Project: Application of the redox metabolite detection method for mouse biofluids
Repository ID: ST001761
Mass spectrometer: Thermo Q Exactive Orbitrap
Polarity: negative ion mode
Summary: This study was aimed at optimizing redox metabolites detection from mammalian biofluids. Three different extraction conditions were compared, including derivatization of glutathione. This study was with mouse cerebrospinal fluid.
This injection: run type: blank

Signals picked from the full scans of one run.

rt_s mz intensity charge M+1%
367 233.191 2.3e4 - -
367 315.058 2.0e4 - -
367 182.989 2.0e4 - -
367 94.038 1.6e4 - -
367 348.883 1.2e4 - -
368 170.082 2.2e4 - -
368 97.030 1.6e4 - -
368 108.022 1.5e4 - -
368 431.031 1.4e4 - -
368 137.987 1.4e4 - -
368 170.997 1.4e4 - -
368 416.842 1.3e4 - -
368 134.865 1.1e4 - -
370 283.256 2.3e4 - -
370 116.035 2.3e4 - -
370 282.911 2.2e4 - -
370 295.264 1.4e4 - -
370 336.869 1.3e4 - -
370 78.967 1.3e4 - -
370 275.169 1.3e4 - -
370 191.020 1.3e4 - -
370 219.940 1.2e4 - -
371 221.118 1.9e4 - -
371 156.954 1.7e4 - -
371 252.073 1.4e4 - -
371 241.181 1.4e4 - -
371 299.913 1.4e4 - -
373 313.079 1.8e4 - -
373 130.087 1.7e4 - -
373 113.036 1.7e4 - -
373 173.118 1.6e4 - -
373 279.907 1.4e4 - -
374 166.958 2.0e4 - -
374 193.123 1.4e4 - -
374 172.106 1.2e4 - -
376 223.076 2.0e4 - -
376 180.034 2.0e4 - -
376 126.020 1.9e4 - -
376 188.093 1.8e4 - -
376 102.064 1.8e4 - -
376 121.066 1.6e4 - -
376 120.996 1.5e4 - -
376 215.092 1.3e4 - -
377 123.009 1.9e4 - -
379 358.881 2.4e4 - -
379 166.023 2.4e4 - -
379 260.929 2.2e4 - -
379 201.077 1.9e4 - -
379 242.176 1.7e4 - -
379 86.025 1.6e4 - -
379 137.987 1.6e4 - -
379 267.144 1.6e4 - -
379 359.892 1.3e4 - -
379 227.196 1.1e4 - -
381 159.103 2.2e4 - -
381 127.004 1.4e4 - -
381 267.160 1.1e4 - -
382 192.103 1.9e4 - -
382 251.148 1.5e4 - -
382 167.072 1.5e4 - -
382 170.082 1.5e4 - -
382 490.411 1.3e4 - -
382 312.011 1.2e4 - -
384 236.096 1.6e4 - -
384 140.966 1.4e4 - -
384 165.056 1.2e4 - -
385 241.181 1.6e4 - -
385 126.020 1.5e4 - -
385 197.118 1.4e4 - -
387 115.004 2.6e4 - -
387 145.087 2.4e4 - -
387 240.059 2.2e4 - -
387 123.056 2.2e4 - -
387 125.024 1.9e4 - -
387 307.264 1.5e4 - -
387 153.031 1.3e4 - -
387 94.030 1.2e4 - -
388 180.034 2.1e4 - -
388 89.061 1.7e4 - -
388 236.105 1.7e4 - -
388 239.129 1.4e4 - -
388 235.134 1.3e4 - -
388 241.056 1.3e4 - -
389 257.981 1.8e4 - -
389 327.190 1.2e4 - -
390 94.984 2.5e4 - -
390 207.139 2.4e4 - -
390 78.967 2.0e4 - -
390 172.970 1.8e4 - -
390 149.995 1.8e4 - -
390 153.056 1.4e4 - -
390 168.013 1.3e4 - -
390 136.017 1.3e4 - -
390 466.988 1.3e4 - -
390 120.045 1.2e4 - -
391 341.196 1.5e4 - -
391 139.015 1.4e4 - -
391 251.096 1.3e4 - -
393 123.045 2.4e4 - -
393 192.103 1.9e4 - -
393 96.970 1.8e4 - -
393 140.966 1.8e4 - -
393 116.072 1.7e4 - -
393 139.040 1.6e4 - -
393 275.935 1.5e4 - -
393 215.093 1.2e4 - -
393 155.947 1.2e4 - -
394 182.989 1.8e4 - -
394 138.942 1.8e4 - -
394 221.118 1.8e4 - -
394 168.050 1.6e4 - -
394 163.040 1.6e4 - -
394 97.029 1.6e4 - -
394 321.895 1.4e4 - -
394 228.075 1.3e4 - -
394 250.152 1.3e4 - -
396 197.155 2.2e4 - -
396 233.191 2.1e4 - -
396 173.118 2.0e4 - -
396 72.970 1.8e4 - -
396 213.150 1.8e4 - -
396 460.848 1.8e4 - -
396 291.160 1.6e4 - -
396 188.093 1.6e4 - -
396 213.113 1.2e4 - -
396 151.051 1.1e4 - -
397 132.868 2.1e4 - -
397 373.064 1.6e4 - -
397 225.150 1.5e4 - -
397 183.066 1.2e4 - -
399 238.128 2.5e4 - -
399 372.066 2.2e4 - -
399 321.211 2.2e4 - -
399 182.964 1.9e4 - -
399 206.047 1.8e4 - -
399 130.087 1.5e4 - -
399 359.892 1.5e4 - -
399 416.842 1.4e4 - -
399 153.056 1.4e4 - -
399 235.953 1.4e4 - -
399 156.952 1.3e4 - -
399 168.030 1.3e4 - -
399 197.097 1.2e4 - -
400 165.997 2.0e4 - -
400 112.999 1.6e4 - -
400 123.009 1.5e4 - -
400 328.925 1.5e4 - -
400 297.280 1.3e4 - -
400 394.851 1.3e4 - -
400 313.931 1.3e4 - -
400 212.075 1.3e4 - -
400 83.050 1.2e4 - -
400 211.145 1.2e4 - -
402 108.022 2.5e4 - -
402 139.076 2.1e4 - -
402 113.036 2.0e4 - -
402 240.059 1.6e4 - -
402 153.031 1.3e4 - -
403 191.108 2.4e4 - -
403 121.041 2.0e4 - -
403 125.024 1.7e4 - -
403 234.932 1.6e4 - -
403 241.181 1.4e4 - -
403 197.118 1.2e4 - -
403 165.092 1.2e4 - -
403 341.115 1.2e4 - -
405 83.014 2.3e4 - -
405 166.066 2.0e4 - -
405 299.913 1.3e4 - -
406 201.113 2.2e4 - -
406 166.957 2.1e4 - -
406 283.256 1.9e4 - -
406 75.045 1.8e4 - -
406 247.170 1.4e4 - -
406 80.012 1.2e4 - -
408 94.030 1.6e4 - -
408 250.948 1.5e4 - -
408 207.103 1.5e4 - -
408 137.061 1.2e4 - -
409 130.931 2.1e4 - -
409 102.064 2.1e4 - -
409 156.955 1.9e4 - -
409 170.082 1.7e4 - -
409 109.029 1.5e4 - -
409 188.093 1.4e4 - -
409 130.087 1.3e4 - -
409 141.019 1.2e4 - -
409 312.902 1.2e4 - -
411 420.855 2.2e4 - -
411 155.947 1.6e4 - -
411 97.030 1.6e4 - -
411 126.092 1.4e4 - -
411 227.165 1.3e4 - -
411 225.025 1.2e4 - -
412 236.174 2.1e4 - -
412 239.129 1.8e4 - -
412 169.135 1.5e4 - -
412 259.955 1.3e4 - -
412 275.935 1.2e4 - -
414 426.860 2.2e4 - -
414 143.035 2.0e4 - -
414 121.066 1.6e4 - -
414 431.031 1.6e4 - -
415 167.058 1.8e4 - -
415 197.958 1.8e4 - -
415 167.108 1.6e4 - -
415 72.970 1.4e4 - -
415 359.892 1.2e4 - -
415 255.124 1.1e4 - -
417 140.966 2.0e4 - -
417 120.996 1.9e4 - -
417 207.103 1.7e4 - -
417 312.011 1.6e4 - -
417 376.862 1.6e4 - -
417 454.318 1.1e4 - -
418 96.009 2.5e4 - -
418 166.023 2.1e4 - -
418 268.236 1.5e4 - -
418 75.045 1.5e4 - -
418 137.061 1.3e4 - -
418 397.227 1.2e4 - -
418 235.134 1.2e4 - -
418 172.106 1.2e4 - -
420 249.171 2.5e4 - -
420 225.150 1.9e4 - -
420 319.899 1.9e4 - -
420 213.150 1.8e4 - -
420 78.967 1.7e4 - -
420 182.964 1.7e4 - -
420 89.043 1.7e4 - -
420 137.987 1.5e4 - -
420 275.935 1.3e4 - -
420 221.082 1.2e4 - -
421 166.044 2.4e4 - -
421 259.921 2.1e4 - -
421 380.863 2.1e4 - -
421 180.034 1.9e4 - -
421 121.041 1.7e4 - -
421 166.015 1.5e4 - -
421 127.004 1.4e4 - -
421 313.931 1.3e4 - -
421 201.077 1.2e4 - -
423 299.913 2.0e4 - -
423 112.040 1.8e4 - -
423 130.095 1.7e4 - -
423 130.051 1.5e4 - -
423 225.025 1.5e4 - -
424 206.047 2.3e4 - -
424 94.984 2.3e4 - -
424 145.087 2.0e4 - -
424 173.046 1.7e4 - -
424 191.020 1.5e4 - -
424 126.020 1.5e4 - -
424 170.997 1.5e4 - -
424 139.040 1.3e4 - -
426 166.957 1.7e4 - -
426 156.954 1.6e4 - -
426 465.304 1.6e4 - -
426 313.078 1.5e4 - -
426 108.046 1.3e4 - -
426 336.870 1.2e4 - -
426 244.985 1.1e4 - -
427 183.139 1.9e4 - -
427 321.895 1.7e4 - -
427 315.058 1.5e4 - -
427 252.073 1.4e4 - -
427 502.846 1.3e4 - -
429 234.932 2.0e4 - -
429 197.097 1.8e4 - -
429 123.009 1.8e4 - -
429 113.097 1.8e4 - -
429 240.059 1.8e4 - -
429 241.056 1.7e4 - -
430 172.970 1.9e4 - -
430 191.129 1.8e4 - -
430 126.092 1.7e4 - -
430 206.163 1.6e4 - -
430 247.170 1.2e4 - -
432 94.984 2.5e4 - -
432 97.030 2.1e4 - -
432 191.108 1.7e4 - -
432 221.155 1.6e4 - -
432 164.035 1.5e4 - -
432 373.064 1.2e4 - -
433 173.118 2.2e4 - -
433 112.999 2.1e4 - -
433 221.118 1.9e4 - -
433 186.115 1.7e4 - -
433 253.144 1.6e4 - -
433 172.106 1.5e4 - -
433 376.862 1.5e4 - -
433 219.940 1.4e4 - -
433 313.165 1.4e4 - -
433 182.989 1.3e4 - -
433 125.036 1.2e4 - -
434 233.191 2.2e4 - -
435 156.955 2.3e4 - -
435 86.025 1.8e4 - -
435 168.013 1.7e4 - -
435 108.022 1.7e4 - -
435 440.861 1.7e4 - -
435 394.851 1.3e4 - -
435 235.954 1.2e4 - -
436 94.977 2.4e4 - -
436 191.020 2.2e4 - -
436 139.077 2.2e4 - -
436 197.958 2.1e4 - -
436 152.044 2.0e4 - -
436 197.155 1.6e4 - -
436 149.995 1.5e4 - -
438 197.082 1.7e4 - -
438 167.108 1.4e4 - -
438 130.087 1.3e4 - -
438 135.082 1.3e4 - -
438 127.004 1.3e4 - -
438 277.217 1.2e4 - -
439 134.047 2.4e4 - -
439 94.984 2.4e4 - -
439 100.040 1.9e4 - -
439 170.082 1.8e4 - -
439 72.970 1.6e4 - -
441 137.061 1.6e4 - -
441 197.118 1.6e4 - -
441 125.024 1.6e4 - -
441 206.163 1.5e4 - -
441 75.045 1.5e4 - -
441 84.991 1.2e4 - -
441 163.004 1.2e4 - -
442 438.866 2.0e4 - -
442 239.129 1.6e4 - -
442 120.996 1.5e4 - -
442 360.877 1.2e4 - -
444 225.150 1.3e4 - -
444 434.844 1.1e4 - -
445 86.000 2.2e4 - -
445 247.170 1.5e4 - -
445 169.135 1.5e4 - -
445 293.143 1.4e4 - -
445 180.067 1.3e4 - -
445 113.036 1.3e4 - -
445 80.012 1.3e4 - -
445 156.952 1.2e4 - -
445 188.093 1.2e4 - -
447 191.129 2.1e4 - -
447 127.004 1.6e4 - -
447 120.046 1.6e4 - -
448 182.010 2.4e4 - -
448 191.108 1.7e4 - -
448 211.145 1.6e4 - -
448 336.869 1.3e4 - -
450 250.948 2.4e4 - -
450 167.038 2.2e4 - -
450 238.889 2.0e4 - -
450 251.165 1.8e4 - -
450 167.058 1.6e4 - -
450 112.999 1.5e4 - -
450 135.082 1.4e4 - -
450 344.854 1.3e4 - -
450 341.115 1.2e4 - -
451 120.996 2.2e4 - -
451 89.043 1.8e4 - -
451 359.892 1.6e4 - -
451 454.318 1.4e4 - -
451 225.150 1.3e4 - -
451 130.931 1.1e4 - -
453 116.072 1.9e4 - -
453 213.150 1.8e4 - -
453 125.024 1.7e4 - -
453 166.015 1.6e4 - -
453 207.139 1.6e4 - -
453 464.991 1.4e4 - -
454 130.051 2.1e4 - -
454 191.020 1.9e4 - -
454 126.020 1.6e4 - -
454 312.011 1.6e4 - -
454 235.954 1.2e4 - -
456 262.153 2.0e4 - -
456 211.145 1.5e4 - -
457 156.955 2.8e4 - -
457 96.970 2.0e4 - -
457 80.012 1.8e4 - -
457 137.061 1.8e4 - -
457 406.902 1.5e4 - -
457 299.913 1.5e4 - -
457 85.004 1.3e4 - -
457 186.115 1.3e4 - -
457 215.092 1.3e4 - -
459 173.046 1.9e4 - -
459 165.997 1.8e4 - -
459 170.997 1.7e4 - -
459 126.093 1.6e4 - -
459 344.853 1.3e4 - -
460 327.180 2.0e4 - -
460 170.082 1.5e4 - -
460 238.128 1.4e4 - -
460 151.051 1.4e4 - -
460 352.895 1.2e4 - -
462 137.987 1.7e4 - -
462 212.075 1.4e4 - -
462 241.056 1.3e4 - -
